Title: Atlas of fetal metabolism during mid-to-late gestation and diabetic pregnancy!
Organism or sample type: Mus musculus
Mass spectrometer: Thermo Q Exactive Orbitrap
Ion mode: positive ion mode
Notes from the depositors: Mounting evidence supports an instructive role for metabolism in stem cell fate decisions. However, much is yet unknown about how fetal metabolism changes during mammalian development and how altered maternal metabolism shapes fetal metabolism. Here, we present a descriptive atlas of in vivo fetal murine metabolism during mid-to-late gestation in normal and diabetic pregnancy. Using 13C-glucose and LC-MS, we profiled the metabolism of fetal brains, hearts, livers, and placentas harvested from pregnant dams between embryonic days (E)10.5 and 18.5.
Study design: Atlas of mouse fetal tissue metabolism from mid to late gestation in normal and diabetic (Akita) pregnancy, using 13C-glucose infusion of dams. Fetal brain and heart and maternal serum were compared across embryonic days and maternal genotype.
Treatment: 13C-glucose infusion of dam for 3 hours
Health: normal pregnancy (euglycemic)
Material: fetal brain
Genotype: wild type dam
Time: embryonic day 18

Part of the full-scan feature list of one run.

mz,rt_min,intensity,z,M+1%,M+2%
399.211,0.23,7.1e3,-,-,-
388.340,0.35,5.0e3,-,-,-
254.149,0.35,5.0e3,-,-,-
240.122,0.40,4.7e3,-,-,-
239.128,0.40,4.6e3,-,-,-
212.050,0.52,1.5e4,-,-,-
278.210,0.52,6.3e3,-,-,-
231.158,0.52,4.7e3,-,-,-
153.050,0.52,4.5e3,-,-,-
212.177,0.57,4.4e4,-,-,-
171.172,0.57,7.6e3,-,-,-
234.171,0.57,4.7e3,-,-,-
212.060,0.63,4.9e4,-,-,-
104.099,0.63,6.1e3,-,-,-
319.165,0.69,5.8e3,-,-,-
146.117,0.69,4.5e3,-,-,-
138.055,0.69,4.3e3,-,-,-
306.299,0.69,3.9e3,-,-,-
309.179,0.74,4.8e3,-,-,-
355.287,0.74,4.8e3,-,-,-
241.144,0.74,4.2e3,-,-,-
342.168,0.80,5.1e3,-,-,-
135.116,0.86,5.8e3,-,-,-
134.044,0.86,5.1e3,-,-,-
166.064,0.91,4.5e3,-,-,-
137.132,0.91,4.5e3,-,-,-
283.102,0.97,4.7e3,-,-,-
194.128,0.97,4.3e3,-,-,-
212.130,1.03,4.6e4,-,-,-
212.010,1.03,4.2e4,-,-,-
212.057,1.03,2.4e4,-,-,-
147.112,1.03,5.7e3,-,-,-
230.247,1.03,5.3e3,-,-,-
104.082,1.03,5.3e3,-,-,-
421.320,1.03,5.0e3,-,-,-
225.195,1.03,4.9e3,-,-,-
212.175,1.08,4.3e4,-,-,-
110.060,1.08,6.4e3,-,-,-
394.044,1.08,5.2e3,-,-,-
104.074,1.08,5.2e3,-,-,-
112.050,1.08,5.1e3,-,-,-
421.171,1.08,4.9e3,-,-,-
116.107,1.08,4.4e3,-,-,-
212.105,1.14,5.6e4,-,-,-
234.089,1.14,8.7e3,-,-,-
278.210,1.14,4.9e3,-,-,-
212.136,1.20,2.1e4,-,-,-
194.153,1.20,6.9e3,-,-,-
190.116,1.20,4.7e3,-,-,-
294.132,1.20,4.2e3,-,-,-
72.043,1.46,1.8e5,-,-,-
81.281,1.46,1.2e5,-,-,-
87.399,1.51,1.6e5,-,-,-
81.618,1.51,1.5e5,-,-,-
81.617,1.51,1.4e5,-,-,-
87.063,1.51,1.3e5,-,-,-
78.391,1.51,1.2e5,-,-,-
718.572,1.56,1.8e5,-,-,-
149.132,1.56,1.7e5,-,-,-
576.410,1.56,1.7e5,-,-,-
135.116,1.56,1.6e5,-,-,-
240.231,1.56,1.4e5,-,-,-
81.069,1.56,1.2e5,-,-,-
86.059,1.56,1.0e5,-,-,-
318.239,1.61,1.8e5,-,-,-
91.287,1.61,1.7e5,-,-,-
149.023,1.61,1.7e5,-,-,-
97.100,1.61,1.6e5,-,-,-
308.294,1.61,1.4e5,-,-,-
296.294,1.61,1.4e5,-,-,-
563.739,1.66,1.7e5,-,-,-
225.148,1.71,1.9e5,-,-,-
210.185,1.71,1.5e5,-,-,-
507.488,1.71,1.5e5,-,-,-
398.325,1.76,1.6e5,-,-,-
330.262,1.76,1.6e5,-,-,-
242.174,1.76,1.4e5,-,-,-
453.439,1.76,1.1e5,-,-,-
244.190,1.81,1.8e5,-,-,-
309.225,1.81,1.8e5,-,-,-
262.200,1.81,1.7e5,-,-,-
180.101,1.81,1.7e5,-,-,-
272.257,1.81,1.7e5,-,-,-
200.164,1.81,1.6e5,-,-,-
210.148,1.81,1.4e5,-,-,-
502.292,1.81,1.3e5,-,-,-
221.164,1.86,1.8e5,-,-,-
244.226,1.86,1.3e5,-,-,-
193.143,1.86,1.2e5,-,-,-
226.143,1.86,8.7e4,-,-,-
164.073,1.91,1.4e5,-,-,-
158.117,1.91,1.3e5,-,-,-
274.273,1.91,1.2e5,-,-,-
187.126,1.91,1.1e5,-,-,-
117.091,1.91,9.4e4,-,-,-
282.348,1.96,1.5e5,-,-,-
221.169,1.96,1.5e5,-,-,-
218.138,1.96,1.3e5,-,-,-
219.112,1.96,1.1e5,-,-,-
125.096,1.96,1.0e5,-,-,-
207.158,1.96,9.4e4,-,-,-
138.127,2.01,1.9e5,-,-,-
204.123,2.01,1.8e5,-,-,-
220.153,2.01,1.6e5,-,-,-
256.165,2.01,1.4e5,-,-,-
216.159,2.01,1.4e5,-,-,-
154.990,2.01,1.3e5,-,-,-
72.044,2.01,1.2e5,-,-,-
240.142,2.01,1.1e5,-,-,-
186.112,2.01,9.9e4,-,-,-
101.071,2.06,6.1e4,-,-,-
383.325,2.12,1.6e5,-,-,-
194.117,2.12,1.5e5,-,-,-
311.304,2.12,1.3e5,-,-,-
152.047,2.12,1.1e5,-,-,-
125.071,2.12,1.0e5,-,-,-
340.331,2.12,6.5e4,-,-,-
320.234,2.12,4.6e4,-,-,-
151.096,2.17,1.4e5,-,-,-
400.243,2.17,1.2e5,-,-,-
168.123,2.17,1.1e5,-,-,-
130.086,2.17,1.1e5,-,-,-
280.385,2.17,6.7e4,-,-,-
381.296,2.17,5.1e4,-,-,-
462.296,2.22,1.3e5,-,-,-
100.076,2.22,7.5e4,-,-,-
90.092,2.22,4.0e4,-,-,-
726.502,2.22,4.0e4,-,-,-
376.341,2.22,3.7e4,-,-,-
304.210,2.22,3.6e4,-,-,-
192.090,2.22,3.4e4,-,-,-
256.249,2.22,3.3e4,-,-,-
729.588,2.22,3.0e4,-,-,-
208.154,2.27,1.8e5,-,-,-
173.128,2.27,9.6e4,-,-,-
190.049,2.27,5.1e4,-,-,-
134.081,2.27,4.6e4,-,-,-
233.149,2.27,3.8e4,-,-,-
127.086,2.27,2.7e4,-,-,-
330.262,2.27,2.2e4,-,-,-
282.243,2.32,1.2e5,-,-,-
172.152,2.32,3.8e4,-,-,-
180.065,2.32,3.1e4,-,-,-
283.215,2.32,2.9e4,-,-,-
151.111,2.32,2.7e4,-,-,-
191.127,2.32,2.6e4,-,-,-
136.021,2.37,6.7e4,-,-,-
132.102,2.37,4.2e4,-,-,-
191.110,2.37,3.3e4,-,-,-
120.056,2.37,2.7e4,-,-,-
216.122,2.37,2.5e4,-,-,-
161.092,2.43,6.4e4,-,-,-
579.367,2.43,4.2e4,-,-,-
207.124,2.43,3.6e4,-,-,-
329.004,2.43,3.5e4,-,-,-
509.183,2.43,3.3e4,-,-,-
383.216,2.49,6.1e4,-,-,-
212.105,2.49,5.5e4,-,-,-
127.050,2.49,5.0e4,-,-,-
223.117,2.49,2.7e4,-,-,-
201.112,2.49,2.6e4,-,-,-
208.190,2.49,2.5e4,-,-,-
146.980,2.54,1.8e5,-,-,-
404.326,2.54,9.7e4,1,25,-
150.058,2.54,6.6e4,-,-,-
123.040,2.54,5.6e4,-,-,-
123.091,2.54,5.0e4,-,-,-
123.059,2.54,4.5e4,-,-,-
298.087,2.54,2.4e4,-,-,-
176.037,2.54,2.3e4,-,-,-
155.081,2.54,2.2e4,-,-,-
124.052,2.59,5.5e4,-,-,-
154.049,2.59,4.4e4,-,-,-
237.195,2.59,3.3e4,-,-,-
115.075,2.59,1.5e4,-,-,-
160.096,2.65,1.2e5,-,-,-
243.097,2.65,5.1e4,-,-,-
244.154,2.65,3.1e4,-,-,-
216.066,2.65,3.0e4,-,-,-
265.079,2.65,3.0e4,-,-,-
145.097,2.65,3.0e4,-,-,-
281.149,2.65,2.3e4,-,-,-
177.065,2.65,2.0e4,-,-,-
212.032,2.65,2.0e4,-,-,-
279.133,2.65,1.9e4,-,-,-
100.112,2.65,1.7e4,-,-,-
476.166,2.70,5.7e4,-,-,-
170.092,2.70,3.8e4,-,-,-
128.953,2.70,3.0e4,-,-,-
235.117,2.70,2.5e4,-,-,-
233.091,2.70,2.1e4,-,-,-
222.079,2.70,2.1e4,-,-,-
434.334,2.70,1.7e4,-,-,-
173.117,2.70,1.5e4,-,-,-
250.093,2.75,1.6e5,1,10,-
193.094,2.75,1.2e5,-,-,-
234.133,2.75,8.5e4,-,-,-
212.012,2.75,7.3e4,-,-,-
147.076,2.75,6.8e4,-,-,-
256.058,2.75,5.2e4,-,-,-
